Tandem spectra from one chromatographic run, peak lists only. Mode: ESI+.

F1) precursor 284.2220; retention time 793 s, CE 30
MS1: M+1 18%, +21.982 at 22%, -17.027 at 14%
57.0764|35.57%
58.0660|37.72%
59.0614|81.20%
83.0863|43.80%
97.1020|52.39%
119.0499|46.85%
120.9659|80.22%
146.9638|32.86%
177.1845|37.06%
179.9928|40.21%
249.1859|100.00%
266.2084|42.26%
284.2208|53.86%

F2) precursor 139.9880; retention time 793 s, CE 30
56.0504|18.70%
57.0708|6.54%
58.0660|100.00%
70.0659|8.73%
72.0816|37.50%
84.0814|23.00%
86.0971|4.03%

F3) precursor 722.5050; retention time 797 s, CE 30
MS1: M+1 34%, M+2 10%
59.0612|100.00%
65.0500|29.59%
71.0863|53.47%
89.0603|55.62%
209.1148|36.35%
339.2477|36.57%
395.1972|37.50%
606.9865|38.26%

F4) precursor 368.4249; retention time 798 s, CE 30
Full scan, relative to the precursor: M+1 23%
59.0613|93.70%
129.0551|20.43%
134.0917|17.05%
149.1338|18.13%
225.0656|16.81%
268.2636|30.18%
368.4251|100.00%

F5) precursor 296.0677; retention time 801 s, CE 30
59.0613|100.00%
81.0429|23.28%
92.8814|17.19%
115.9354|16.91%
133.0052|19.90%
133.9884|41.60%
134.9724|19.82%
151.0417|22.31%
169.9355|19.01%
173.0330|26.76%
174.0311|41.04%
175.0146|23.61%
192.0421|89.11%
194.9932|27.10%
195.9889|35.94%
232.2382|17.61%
244.1437|17.52%

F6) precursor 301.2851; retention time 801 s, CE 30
59.0613|100.00%
87.0621|8.07%
92.0781|14.89%
101.8641|8.39%
102.0916|12.98%
136.9401|12.23%
240.2323|56.93%
241.2349|17.64%

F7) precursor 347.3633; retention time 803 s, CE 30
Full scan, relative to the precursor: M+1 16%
59.0613|100.00%
73.9347|13.12%
80.9487|16.46%
81.0261|13.15%
107.9673|19.65%
118.1229|84.57%
230.2473|39.23%

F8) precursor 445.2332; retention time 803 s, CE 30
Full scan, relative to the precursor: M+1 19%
59.0613|100.00%
75.0340|4.86%
95.0645|5.03%
103.9570|4.79%
107.9670|6.61%
415.9240|5.60%
435.1867|5.78%

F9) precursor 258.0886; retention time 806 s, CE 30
59.0613|32.06%
81.0430|17.57%
98.9758|100.00%
114.9830|14.26%
116.9862|47.12%
117.0226|6.08%
133.0045|14.39%
133.9885|20.87%
134.9964|12.76%
135.9566|8.81%
140.0018|10.40%
151.0151|8.42%
151.9992|6.69%
153.9672|12.14%
157.0044|18.47%
158.0126|19.25%
158.9725|37.74%
173.0338|9.08%
174.0310|34.84%
175.0151|26.61%
175.0390|4.74%
175.9851|11.64%
176.0227|8.51%
176.9830|59.86%
177.0430|11.22%
177.9805|6.73%
192.0417|56.98%
194.9932|6.64%

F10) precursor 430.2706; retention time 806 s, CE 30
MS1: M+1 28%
59.0613|93.12%
66.0641|16.71%
85.9144|19.14%
87.9700|17.38%
92.0772|35.18%
100.1126|50.29%
104.9928|100.00%
107.9673|37.23%
118.1219|19.10%
173.0323|23.68%
174.0314|25.10%
186.9948|37.35%
192.0417|63.62%
192.1105|19.31%
262.9826|18.09%
311.2928|31.47%
401.4013|22.25%

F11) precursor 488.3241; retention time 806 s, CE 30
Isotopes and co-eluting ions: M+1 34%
59.0613|100.00%
62.9829|17.05%
80.9489|36.25%
85.9761|18.63%
92.0769|25.10%
104.9929|58.40%
117.1390|20.63%
118.9729|23.02%
133.9888|21.04%
173.0325|27.00%
174.0308|51.42%
186.9953|26.83%
192.0417|91.02%

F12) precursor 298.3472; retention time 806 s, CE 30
59.0613|69.14%
62.9826|26.64%
81.0431|51.03%
115.0581|41.14%
117.1391|54.98%
122.9897|31.64%
133.0044|36.08%
133.9885|55.32%
135.0032|35.25%
135.9566|25.73%
138.0005|61.57%
138.9841|32.28%
153.9675|37.65%
156.0112|78.71%
157.0048|32.35%
174.0311|47.00%
175.0148|37.79%
175.0291|30.40%
179.0270|25.85%
180.0108|49.12%
192.0421|100.00%
194.9924|35.16%
197.0376|67.19%
199.0208|25.73%
240.2320|91.89%
243.0109|46.26%
256.0257|34.64%
298.3470|59.18%

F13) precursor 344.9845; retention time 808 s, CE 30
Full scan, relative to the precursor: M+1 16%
62.9826|5.48%
80.9485|4.02%
104.9927|100.00%
107.9673|7.24%
111.0922|4.29%
118.1230|35.86%
230.2485|17.05%
240.2325|5.67%
246.0479|4.02%
262.9821|15.56%

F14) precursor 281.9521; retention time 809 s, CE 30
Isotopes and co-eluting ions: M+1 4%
57.0709|5.02%
98.9759|100.00%
102.9685|5.86%
104.9927|98.93%
114.9830|6.50%
116.9863|39.89%
120.9873|4.75%
134.9967|12.39%
135.9566|11.77%
139.9688|6.74%
149.0234|7.18%
153.9668|10.49%
158.9734|21.25%
159.0084|4.79%
159.0328|6.07%
163.9684|20.29%
176.9830|27.71%
177.0190|5.34%
177.0432|23.95%
177.9810|9.72%
181.9788|24.80%
192.0417|4.89%
195.0544|4.50%
195.9907|9.07%
199.9895|5.47%

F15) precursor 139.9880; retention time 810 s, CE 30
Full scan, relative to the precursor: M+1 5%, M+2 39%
56.0504|18.93%
57.0708|7.55%
58.0660|100.00%
70.0659|8.01%
72.0816|38.82%
84.0815|24.29%
86.0970|4.66%
116.9723|6.55%
117.9699|4.98%

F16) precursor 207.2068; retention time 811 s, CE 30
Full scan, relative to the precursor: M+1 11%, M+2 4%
104.1074|100.00%
105.1107|5.47%

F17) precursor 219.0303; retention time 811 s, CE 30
104.1074|32.64%
118.1229|100.00%

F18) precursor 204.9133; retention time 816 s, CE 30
104.1074|100.00%
164.9201|8.86%

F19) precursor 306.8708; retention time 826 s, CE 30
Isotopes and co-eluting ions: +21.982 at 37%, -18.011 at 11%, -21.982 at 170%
59.0500|41.31%
84.0784|33.06%
86.0934|28.08%
92.0780|32.69%
118.1228|57.62%
120.1338|30.59%
128.9534|40.99%
164.9299|97.56%
177.0140|30.08%
186.9120|100.00%
226.9042|34.79%

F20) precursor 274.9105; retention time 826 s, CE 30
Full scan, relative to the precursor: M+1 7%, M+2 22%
58.0662|14.26%
67.9378|13.17%
128.9538|100.00%
135.0390|13.93%
146.1540|47.49%
150.1557|13.68%
161.8298|16.36%
272.8112|14.23%

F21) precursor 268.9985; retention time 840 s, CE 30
57.0505|13.46%
82.9043|13.11%
98.9845|31.69%
104.9929|100.00%
186.9117|31.15%
202.9998|15.47%
226.9045|21.72%
227.9582|16.58%
229.2726|17.57%

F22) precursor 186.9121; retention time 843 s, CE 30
84.0232|33.79%
104.9927|83.79%
124.1125|51.86%
125.1077|59.33%
138.0339|46.29%
170.1538|100.00%
184.1696|96.29%
186.9120|96.44%

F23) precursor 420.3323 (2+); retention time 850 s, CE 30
64.8761|15.66%
73.0875|13.78%
171.1378|100.00%
298.5006|15.33%
302.2856|17.63%
343.1791|19.93%
416.7149|17.43%
577.0532|16.64%

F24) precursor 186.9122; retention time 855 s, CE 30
58.0659|10.64%
86.0971|14.61%
104.9927|17.21%
124.9375|19.19%
142.9482|14.05%
168.0859|12.59%
170.1538|100.00%
184.1694|14.39%
186.9115|16.06%

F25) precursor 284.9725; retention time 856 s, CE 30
52.0070|17.86%
78.1087|19.25%
89.0602|30.42%
120.9662|26.27%
135.8789|23.25%
152.8260|22.47%
164.9305|100.00%
205.2159|22.01%
232.2445|21.22%
255.9901|22.17%

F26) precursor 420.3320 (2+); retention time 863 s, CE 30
64.9209|21.74%
66.7867|22.13%
67.9548|20.67%
71.8571|20.70%
107.2244|22.86%
111.9212|22.67%
171.1380|100.00%
172.1423|21.91%
241.7914|29.88%
301.1482|27.88%
308.9290|23.79%
345.1632|23.58%
365.3339|24.63%
373.2616|23.78%
394.4758|26.29%
398.8892|26.15%
605.2837|27.83%

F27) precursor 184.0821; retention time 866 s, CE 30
71.0865|26.43%
72.0815|28.11%
84.0817|25.84%
86.0971|61.46%
98.0969|51.93%
98.9758|75.87%
98.9845|53.49%
100.1125|33.12%
104.9930|26.58%
116.9863|51.93%
119.0191|36.27%
123.1166|36.49%
124.1123|94.43%
124.9380|43.55%
125.1079|47.80%
134.9970|27.63%
142.0351|46.56%
142.1227|96.48%
142.9483|100.00%
160.0459|53.44%
173.8082|27.63%

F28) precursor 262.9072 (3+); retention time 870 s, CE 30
61.1914|8.42%
63.6987|7.95%
73.3175|7.76%
77.5764|8.58%
79.5571|7.28%
98.4572|10.22%
98.9759|42.04%
100.5897|8.36%
128.5060|9.09%
132.1383|100.00%
133.1422|16.58%
134.9958|10.49%
142.9479|13.82%
146.1539|27.81%
164.9301|85.45%
195.0250|9.33%
202.6742|8.66%
261.1322|12.01%
354.7096|9.83%
530.4022|11.27%

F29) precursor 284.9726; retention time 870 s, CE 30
121.0654|25.17%
153.1882|28.74%
164.9298|100.00%
230.8575|28.37%

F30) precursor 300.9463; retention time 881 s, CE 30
58.8878|58.79%
63.0291|70.07%
102.0916|100.00%
250.0005|81.79%
276.7653|77.59%

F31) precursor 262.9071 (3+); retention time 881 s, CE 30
57.5116|9.19%
98.9760|57.37%
116.9865|29.25%
128.9541|10.36%
132.1384|100.00%
140.0018|12.13%
142.9479|14.12%
146.1536|15.84%
158.0129|10.17%
158.9728|10.09%
160.0458|24.90%
164.9304|90.43%
177.0180|13.68%
177.0442|12.59%
179.3621|10.97%
180.7809|10.18%
261.1320|12.67%
293.5641|11.62%
423.7420|11.04%
652.4830|11.85%
731.0770|10.69%

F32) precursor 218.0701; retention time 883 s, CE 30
98.9759|100.00%
100.0750|18.81%
114.9832|14.66%
116.9863|35.38%
118.1227|29.88%
135.9571|17.36%
152.9825|20.95%
153.9668|17.93%
158.9727|26.25%
176.9832|68.80%
177.9816|18.35%
194.9938|22.28%
212.0044|14.29%

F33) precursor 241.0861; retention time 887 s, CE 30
59.0501|6.19%
98.9758|100.00%
102.1283|4.78%
103.0758|10.27%
116.9862|51.17%
134.9966|11.12%
140.0018|13.96%
158.0127|22.55%
158.9724|10.93%
160.0456|14.07%
175.9848|12.01%
176.0231|10.20%
176.9833|16.88%
177.9802|5.55%

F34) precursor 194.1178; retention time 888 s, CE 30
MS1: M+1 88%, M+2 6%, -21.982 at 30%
58.0660|25.56%
89.0603|53.42%
133.0861|17.35%
135.0440|22.01%
154.1208|23.12%
155.1542|43.26%
192.1388|20.64%
192.1751|17.83%
194.1171|100.00%

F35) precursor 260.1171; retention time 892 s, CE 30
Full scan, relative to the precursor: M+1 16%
98.9758|100.00%
114.9829|6.14%
116.9861|34.96%
134.9966|11.65%
136.9320|4.33%
140.0017|8.03%
142.9481|6.43%
158.0120|24.24%
158.9722|9.59%
160.0459|12.76%
164.9299|30.03%
175.9852|7.60%
176.0234|17.15%
176.9821|21.11%
185.9108|4.52%
194.9935|7.76%
258.2191|4.86%

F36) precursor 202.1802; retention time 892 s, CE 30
56.0503|4.62%
98.9758|100.00%
102.0918|10.35%
109.8685|5.70%
114.9830|44.51%
116.9721|7.90%
116.9860|44.97%
118.9677|15.81%
119.0189|7.51%
120.9649|8.37%
121.0164|5.38%
132.9935|13.20%
133.9903|7.67%
134.9962|17.64%
135.9565|28.10%
149.0230|9.00%
153.9670|33.33%
154.9633|6.12%
158.9720|37.43%
159.9693|6.51%
160.0449|9.47%
162.0448|5.37%
175.9845|10.21%
176.9830|93.70%
177.9809|38.18%
179.9782|8.35%
186.9122|13.07%
202.1803|35.21%

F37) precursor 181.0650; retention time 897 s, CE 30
56.9657|4.38%
98.9759|100.00%
116.9727|13.28%
116.9862|48.80%
118.1234|4.26%
127.0155|4.25%
134.9965|16.02%
138.9925|14.49%
139.9883|6.05%
140.0019|5.69%
140.1046|5.96%
140.9909|6.41%
142.0352|7.21%
142.1227|9.94%
142.9478|5.55%
160.0445|5.89%
178.1226|5.61%
179.0350|4.26%

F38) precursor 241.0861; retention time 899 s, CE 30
59.0500|4.14%
98.9758|100.00%
102.1284|4.28%
103.0756|6.29%
114.9828|5.53%
116.9862|46.12%
134.9967|13.09%
140.0020|13.15%
142.0361|4.23%
158.0122|21.50%
158.9724|11.75%
160.0453|9.37%
175.9852|15.64%
176.0233|6.93%
176.9830|16.32%
177.9811|6.26%

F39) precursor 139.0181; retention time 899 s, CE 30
56.0504|18.58%
57.0708|4.73%
58.0660|100.00%
70.0660|7.43%
72.0816|39.06%
84.0815|24.54%
86.0970|4.57%
124.1125|4.25%

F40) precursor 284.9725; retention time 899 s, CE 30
60.9523|36.94%
72.0617|44.53%
118.0559|42.50%
128.9534|65.19%
130.0947|44.43%
164.9309|100.00%
196.1665|48.49%
200.9207|41.70%

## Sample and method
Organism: Homo sapiens
Instrument: Thermo Q Exactive Orbitrap
This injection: strain: K562; material: cultured cells; genotype: IFITM3 overexpression; group: K562 Oe-IFITM3; chromatography: Reversed phase; ACQUITY UPLC HSS T3 (150 x 2.1mm,1.8um)
Data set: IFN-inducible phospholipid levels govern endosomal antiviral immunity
